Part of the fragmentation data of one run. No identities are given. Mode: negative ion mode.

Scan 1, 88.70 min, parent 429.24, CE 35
411.35	100
339.25	86
341.32	43
393.23	36
413.05	33
383.50	30
357.09	27
343.25	23
313.45	22
385.07	21
335.41	20
325.34	15
367.18	14
395.54	13
369.35	13
355.95	12
256.85	11
225.12	11

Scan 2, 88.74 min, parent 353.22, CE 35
335.30	100
337.30	12
259.32	9
309.27	6
317.12	3
307.26	3
183.01	2

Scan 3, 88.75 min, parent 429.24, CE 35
341.37	100
385.07	80
339.31	60
411.32	58
263.68	39
393.44	31
371.31	31
396.49	24
384.14	23
401.56	22
225.14	19
355.51	19
255.28	17
391.49	17
271.44	15
364.92	14
383.13	13
321.54	13

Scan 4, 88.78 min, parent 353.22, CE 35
335.30	100
337.34	12
259.14	11
336.54	5
309.29	5
183.14	3
297.29	2

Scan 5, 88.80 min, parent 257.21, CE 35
239.28	100
211.26	29
213.07	12
221.32	12
241.06	7
202.81	5
195.16	4
242.86	4
170.91	2

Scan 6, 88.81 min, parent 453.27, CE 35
407.38	100
435.33	14
200.96	5
417.20	3

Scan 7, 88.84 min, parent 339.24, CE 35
321.25	100
323.28	38
183.06	25
271.14	7
295.25	6
311.19	5
322.04	4
245.44	3
275.11	3
207.30	2
339.42	2
183.85	2
185.04	2

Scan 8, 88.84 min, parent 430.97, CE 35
413.30	100
281.03	78
412.30	70
387.20	52
340.43	51
384.84	49
169.05	43
341.31	35
385.88	28
323.20	24
388.34	21
305.42	20
232.98	20
368.98	19
220.84	18
325.34	17
291.07	17
339.47	16

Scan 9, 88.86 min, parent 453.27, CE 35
407.43	100
435.39	14
200.90	5
417.07	2

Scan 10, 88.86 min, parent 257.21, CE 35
239.14	100
211.19	45
221.21	17
213.13	17
237.27	9
241.28	6
227.25	6
113.11	5
195.05	5
229.15	5
219.85	4
92.95	4
197.21	3
183.35	3
239.86	3
185.30	3
126.99	3
198.98	3

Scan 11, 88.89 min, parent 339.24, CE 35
321.26	100
323.36	37
182.98	34
295.25	12
271.30	9
184.05	9
275.31	5
277.36	5
197.17	4
170.06	4
322.22	4
311.42	4
285.19	3
303.09	3
339.40	3
245.43	3
268.04	3
293.24	2

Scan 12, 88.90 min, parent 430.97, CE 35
281.05	100
412.83	84
386.15	76
394.67	68
411.18	62
169.06	57
357.28	49
413.65	43
393.49	37
341.22	37
190.08	31
339.33	30
340.49	29
330.11	29
230.95	28
271.28	26
399.52	25
370.20	22

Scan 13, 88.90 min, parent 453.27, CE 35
407.43	100
435.15	14
417.19	4
435.84	3

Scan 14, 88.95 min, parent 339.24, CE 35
321.26	100
183.04	36
323.26	34
271.32	9
295.27	7
275.12	5
322.24	5
184.06	5
311.32	4
339.35	3
245.40	3
197.16	3
235.22	2
198.03	2
141.05	2

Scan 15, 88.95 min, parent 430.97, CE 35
339.18	100
413.42	98
412.18	88
280.98	65
340.52	50
168.88	43
384.64	32
343.32	25
216.22	22
394.52	20
344.61	18
385.25	17
347.02	17
160.84	16
342.37	16
271.97	16
305.25	16
262.07	14

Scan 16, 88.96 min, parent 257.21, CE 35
239.17	100
211.32	69
213.13	26
220.96	22
195.22	13
221.81	7
185.00	5
237.31	5
168.96	5
202.93	3
144.78	2
77.05	2
170.92	2
225.33	2
241.12	2

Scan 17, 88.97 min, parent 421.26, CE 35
403.12	100
357.25	56
385.08	34
375.38	27
383.15	22
404.31	20
405.04	19
376.78	19
365.12	17
413.97	16
352.96	16
379.62	16
152.95	14
151.09	13
363.99	12
321.40	12
386.14	11
339.24	11

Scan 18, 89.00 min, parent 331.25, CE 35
313.24	100
268.15	41
251.30	22
314.12	16
287.16	15
295.33	11
253.27	9
285.18	9
261.27	8
255.39	6
283.48	6
269.45	5
198.96	5
181.00	4
317.11	4
264.17	4
235.12	4
243.03	3

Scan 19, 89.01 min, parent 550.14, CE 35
454.32	100
219.88	80
514.00	38
201.84	29
531.34	29
532.47	29
540.58	11
504.28	11
506.77	9
495.55	8
339.27	8
326.04	7
505.43	6
353.16	6
514.73	6
489.42	5
512.17	5
264.93	5

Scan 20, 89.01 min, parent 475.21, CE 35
457.21	100
431.03	91
429.48	77
457.91	53
403.28	53
439.39	49
415.43	26
295.33	25
355.39	24
460.31	20
361.27	19
315.19	19
290.12	17
421.38	16
135.00	16
175.98	15
281.38	13
207.14	13

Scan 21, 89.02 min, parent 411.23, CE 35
367.19	100
339.36	77
393.39	47
392.57	37
353.20	24
395.42	23
349.54	23
374.73	22
382.89	19
319.55	16
391.40	15
390.47	15
383.88	13
342.90	12
357.36	12
281.14	11
347.43	11
396.12	10

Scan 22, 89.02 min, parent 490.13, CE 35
454.27	100
443.54	10
472.35	8
471.58	6
445.84	4
452.06	3
456.47	3

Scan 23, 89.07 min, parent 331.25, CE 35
313.19	100
253.16	13
251.21	13
268.23	8
285.12	7
287.25	4
295.27	4
309.39	4
234.78	4
269.50	4
271.14	3
289.23	3
313.88	3
233.05	2
288.44	2

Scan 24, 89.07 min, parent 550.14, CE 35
454.22	100
219.81	94
514.34	60
532.24	20
201.94	15
506.31	14
505.40	11
489.21	10
511.44	7
416.71	7
249.45	7
467.26	6
442.40	6
461.40	6
402.76	5
387.59	5
484.41	5
503.86	4

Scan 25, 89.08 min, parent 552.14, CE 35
221.89	100
456.37	66
219.88	32
515.96	30
507.84	27
455.27	23
535.37	21
505.74	19
534.45	17
516.61	11
514.35	11
483.57	8
508.90	7
533.57	6
433.16	6
235.47	5
509.54	5
237.76	5

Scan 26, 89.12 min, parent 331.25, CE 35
313.35	100
285.17	15
268.14	15
295.00	10
251.34	10
317.29	7
287.35	6
314.15	5
253.20	4
303.09	4
269.10	4
273.18	4
200.76	4
305.04	3
239.51	3
205.18	3
247.19	3
296.19	2

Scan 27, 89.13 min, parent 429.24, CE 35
411.34	100
339.35	47
383.02	30
385.73	28
428.93	28
341.20	20
176.91	18
384.99	18
333.03	17
345.77	17
325.28	16
327.30	14
393.18	13
355.37	12
343.03	11
323.35	11
413.04	11
356.10	10

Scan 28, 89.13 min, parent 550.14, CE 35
454.32	100
219.91	80
514.34	48
513.52	16
201.98	14
531.50	13
504.01	12
504.98	9
166.80	8
506.31	7
378.99	7
353.07	6
511.79	6
545.88	6
549.89	5
316.28	5
535.30	5
464.07	4

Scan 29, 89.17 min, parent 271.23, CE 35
253.15	100
225.30	64
227.19	42
235.08	28
251.12	10
197.16	8
255.14	6
242.53	6
92.90	5
207.08	5
239.10	5
249.59	5
229.12	3
188.91	3
255.90	3
199.14	3
230.33	3
191.14	3

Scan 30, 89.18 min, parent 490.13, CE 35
454.25	100
444.05	10
452.30	8
455.27	7
471.45	7
445.99	6
472.13	4
399.33	4
473.79	3
417.03	3
393.97	2
474.59	2
341.50	2

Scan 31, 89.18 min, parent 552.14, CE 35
221.97	100
456.26	94
516.27	57
455.47	47
506.18	27
534.26	26
505.32	26
203.82	24
515.12	22
219.95	19
536.93	19
514.16	17
513.26	17
494.45	12
533.28	12
477.75	9
503.90	9
202.95	8

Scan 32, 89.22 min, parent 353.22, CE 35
335.28	100
337.24	18
259.30	10
309.28	9
325.32	5
285.20	3
311.35	3
336.16	3
283.28	2
317.19	2

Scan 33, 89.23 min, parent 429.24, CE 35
339.50	100
341.41	88
337.15	72
383.25	70
411.55	69
357.32	46
410.70	44
393.09	28
385.18	27
343.13	24
325.24	20
386.02	19
248.27	18
223.20	18
327.17	17
323.41	16
412.37	15
413.35	15

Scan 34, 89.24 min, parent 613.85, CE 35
578.37	100
595.47	53
567.30	50
570.59	47
473.38	40
554.17	30
569.36	25
576.30	25
568.15	23
301.34	21
372.10	21
552.22	21
555.32	21
613.46	20
529.09	20
318.19	19
577.02	18
359.81	17

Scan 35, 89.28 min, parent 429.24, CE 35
339.37	100
341.21	54
383.55	44
385.39	32
394.13	29
411.28	27
281.54	24
325.33	24
368.27	23
319.10	16
359.21	16
369.43	15
387.34	15
357.40	14
263.54	13
393.24	12
304.45	12
327.48	12

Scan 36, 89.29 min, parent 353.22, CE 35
335.28	100
337.35	17
259.35	7
285.19	3
353.15	3
311.24	3
183.03	3
336.47	3
289.08	3
325.26	2

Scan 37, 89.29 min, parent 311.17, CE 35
293.21	100
183.00	87
249.21	56
267.30	22
184.02	14
197.04	12
311.35	7
247.20	7
170.04	5
269.00	5
292.15	5
275.05	5
112.81	4
209.05	3
211.02	3
98.69	3
281.27	3
217.37	2

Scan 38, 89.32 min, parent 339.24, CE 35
321.26	100
323.32	36
183.02	29
271.37	8
322.06	4
295.36	4
197.06	3
170.00	3
183.97	3
296.40	3
339.35	2
253.19	2
225.25	2

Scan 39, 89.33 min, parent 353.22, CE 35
335.24	100
337.41	20
259.22	8
336.45	6
309.33	5
291.24	4
285.26	3
317.21	3
325.32	3
311.22	3
283.23	2
307.23	2

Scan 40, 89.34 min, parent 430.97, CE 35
413.20	100
281.03	39
412.48	38
211.46	31
168.63	28
372.64	27
411.60	27
384.91	23
183.13	15
387.71	15
342.32	14
401.01	14
339.22	13
150.79	11
147.14	11
282.73	11
369.10	10
242.05	9

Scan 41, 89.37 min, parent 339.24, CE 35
321.22	100
323.25	45
183.04	25
271.28	9
183.90	6
295.22	5
339.44	4
245.34	3
311.33	2
197.11	2
129.02	2

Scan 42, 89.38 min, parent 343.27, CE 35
325.38	100
327.24	9
299.09	8
200.84	3
328.44	3
297.19	3
287.40	2
308.11	2

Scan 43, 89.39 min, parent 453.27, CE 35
407.35	100
417.18	8
435.10	6
200.90	5

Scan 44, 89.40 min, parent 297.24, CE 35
253.22	100
279.25	62
261.91	38
183.08	37
225.08	10
297.16	9
280.06	8
184.06	8
254.18	7
197.26	4
260.82	4
239.02	4
169.16	4
281.37	3
233.01	3
235.30	3
254.92	3
229.06	3

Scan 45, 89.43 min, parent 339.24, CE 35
321.26	100
323.30	47
182.92	23
271.28	7
197.06	5
245.29	4
183.97	3
295.28	3
339.24	3
277.10	3
169.91	2
321.97	2
311.42	2

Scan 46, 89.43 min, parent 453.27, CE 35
407.32	100
435.25	9
434.47	4
200.80	3
426.24	2
409.31	2

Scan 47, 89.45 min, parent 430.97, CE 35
413.38	100
412.45	77
282.98	73
395.34	71
281.04	67
387.03	62
339.24	47
168.93	38
415.14	31
342.38	27
341.44	27
369.40	22
230.79	21
414.30	19
233.00	18
240.48	16
375.55	15
384.88	15

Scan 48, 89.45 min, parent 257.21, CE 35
239.19	100
213.10	30
211.22	15
241.16	14
195.05	13
237.10	11
227.27	6
220.97	5
202.97	5
225.41	4
170.62	3
151.03	3
152.81	3
94.97	3
163.04	3
229.24	2
169.19	2

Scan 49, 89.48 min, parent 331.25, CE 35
313.34	100
287.10	9
251.19	8
295.19	7
269.39	6
287.95	6
285.22	4
260.28	4
243.03	3
268.46	3
293.10	3
289.42	3
233.27	2
294.31	2

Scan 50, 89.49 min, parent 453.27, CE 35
407.30	100
435.08	19
200.96	4
417.23	3
391.44	2

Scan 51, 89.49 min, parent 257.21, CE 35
239.01	100
211.13	51
213.16	38
220.99	14
227.48	10
92.89	8
195.19	7
240.02	7
197.16	6
241.16	5
169.58	5
179.14	5
208.97	3
173.11	3
113.04	3
128.82	3
228.93	2
202.90	2

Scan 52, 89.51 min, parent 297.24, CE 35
253.28	100
279.18	53
183.12	21
261.91	20
225.19	10
235.38	7
281.12	6
297.23	6
184.15	5
279.99	5
237.53	3
269.05	3
196.98	3
265.03	3
223.30	2
98.83	2
201.07	2

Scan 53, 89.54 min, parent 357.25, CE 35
339.26	100
341.35	22
323.26	7
285.17	7
229.27	6
301.16	6
271.28	6
297.45	6
299.29	5
185.11	4
243.19	4
173.10	4
315.17	3
313.23	3
259.30	3
321.18	3
257.20	3
311.29	3

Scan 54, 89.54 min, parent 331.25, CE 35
313.31	100
251.37	30
295.25	12
268.18	11
269.26	10
285.12	10
277.14	9
314.18	7
223.38	5
287.97	4
261.35	3
287.27	3
236.45	3
271.32	2
100.96	2
301.12	2

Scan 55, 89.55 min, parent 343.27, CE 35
325.28	100
327.25	8
311.34	5
285.10	5
299.14	4
315.11	3
298.26	3
307.92	2
275.14	2

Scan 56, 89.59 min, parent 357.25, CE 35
339.32	100
341.25	21
215.09	8
323.26	7
299.18	6
285.22	6
321.20	5
271.39	5
297.20	4
287.17	4
313.29	4
315.29	3
229.04	3
187.13	3
171.03	3
201.20	2
311.43	2
325.23	2

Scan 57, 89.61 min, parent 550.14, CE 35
454.26	100
219.91	78
514.09	54
531.25	28
525.28	27
503.83	19
512.17	16
201.89	16
533.12	14
368.07	8
322.02	8
453.42	8
505.56	7
460.28	7
518.42	6
479.08	6
535.43	6
166.85	6

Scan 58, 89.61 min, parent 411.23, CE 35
392.93	100
367.21	81
339.36	53
375.01	24
393.71	22
349.63	21
353.19	21
357.33	18
391.63	15
271.23	14
245.06	13
381.12	13
281.23	11
368.32	10
390.73	10
283.27	10
198.90	10
365.13	10

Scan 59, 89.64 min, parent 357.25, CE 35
339.24	100
341.29	16
285.27	10
299.21	5
323.43	5
315.30	5
297.20	4
271.25	4
283.02	4
311.21	3
325.45	3
229.15	3
243.35	3
312.89	3
201.04	3
263.38	3
257.05	2
321.31	2

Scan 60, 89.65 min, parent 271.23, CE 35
253.26	100
225.27	48
227.23	31
255.32	17
235.26	11
243.08	10
211.18	10
236.03	4
200.85	4
177.11	4
213.00	3
197.06	3
233.83	2
216.76	2
125.27	2

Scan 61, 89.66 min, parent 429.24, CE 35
411.13	100
339.34	81
341.27	60
413.01	45
384.89	34
279.26	28
323.38	25
357.26	18
385.92	18
159.10	16
146.81	14
394.20	13
227.08	13
387.42	12
400.15	11
297.50	10
429.30	10
325.12	10

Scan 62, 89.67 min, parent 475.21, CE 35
457.32	100
431.27	22
460.14	21
447.25	15
430.49	14
162.92	13
439.23	12
417.24	12
386.26	12
341.21	11
390.98	11
459.19	11
429.15	11
237.25	10
153.03	8
154.81	8
321.02	8
315.12	7

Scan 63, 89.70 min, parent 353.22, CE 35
335.30	100
337.32	18
259.13	11
309.25	5
325.33	5
317.05	4
285.24	3
335.99	2

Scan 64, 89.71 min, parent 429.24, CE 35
339.43	100
341.26	71
411.30	63
410.31	23
393.32	23
385.51	17
355.31	16
382.93	14
337.55	13
370.29	12
356.89	11
318.15	11
367.50	11
321.48	10
369.49	9
343.19	9
297.10	9
386.24	9

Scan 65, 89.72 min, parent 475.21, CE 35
457.31	100
431.04	30
459.15	14
267.33	12
437.20	12
439.69	10
192.99	9
421.16	8
227.17	8
465.39	8
305.19	8
377.22	8
429.17	7
371.08	7
231.03	6
229.03	5
383.31	5
327.16	5

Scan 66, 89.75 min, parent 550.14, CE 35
454.32	100
219.83	66
514.29	40
531.63	14
201.87	13
532.68	8
535.20	8
512.92	6
482.43	5
494.29	5
289.36	4
453.12	4
505.20	4
504.24	3
327.15	3
538.26	3
479.25	3
217.33	2

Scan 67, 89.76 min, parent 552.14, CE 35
456.26	100
221.87	70
516.38	34
455.13	30
514.30	28
219.91	26
533.58	16
203.96	12
454.19	11
506.18	11
201.77	10
515.53	8
220.76	7
507.17	6
537.25	5
494.03	5
283.93	4
543.84	3

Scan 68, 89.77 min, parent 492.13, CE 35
456.22	100
454.27	43
455.42	15
473.53	5
474.40	3
446.33	3
475.22	2
447.33	2
445.24	2

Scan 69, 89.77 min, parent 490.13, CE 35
454.20	100
444.28	3
471.56	3
455.22	3
445.62	2
443.28	2

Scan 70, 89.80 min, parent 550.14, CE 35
454.23	100
219.88	60
514.19	50
201.85	20
511.33	12
532.26	8
222.15	8
505.49	7
531.57	6
506.64	6
310.82	5
513.15	5
335.10	4
504.08	3
410.25	3
166.84	3
243.78	3
463.74	3

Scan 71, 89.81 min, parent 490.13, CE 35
454.14	100
452.30	5
455.35	5
443.73	4
471.44	3
444.46	2

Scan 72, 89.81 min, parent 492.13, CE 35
456.27	100
454.23	49
455.37	17
473.73	16
448.15	5
446.32	4
434.49	3
343.21	3
241.89	3
432.93	2
457.32	2
344.99	2
445.63	2
475.11	2

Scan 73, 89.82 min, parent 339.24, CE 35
321.26	100
323.22	52
183.00	30
295.21	12
322.06	5
184.03	5
271.22	4
265.46	4
197.03	3
303.41	3
339.21	3
245.23	2
311.45	2
198.01	2

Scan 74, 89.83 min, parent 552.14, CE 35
456.36	100
221.71	78
516.22	35
219.93	28
220.89	27
203.82	25
534.21	24
455.59	23
513.80	18
454.69	18
465.17	15
533.46	10
507.74	9
505.15	9
479.27	8
480.02	7
493.56	7
532.62	6

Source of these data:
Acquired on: LTQ-FT (Thermo Fisher Scientific)
Run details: a blank or control run
Title: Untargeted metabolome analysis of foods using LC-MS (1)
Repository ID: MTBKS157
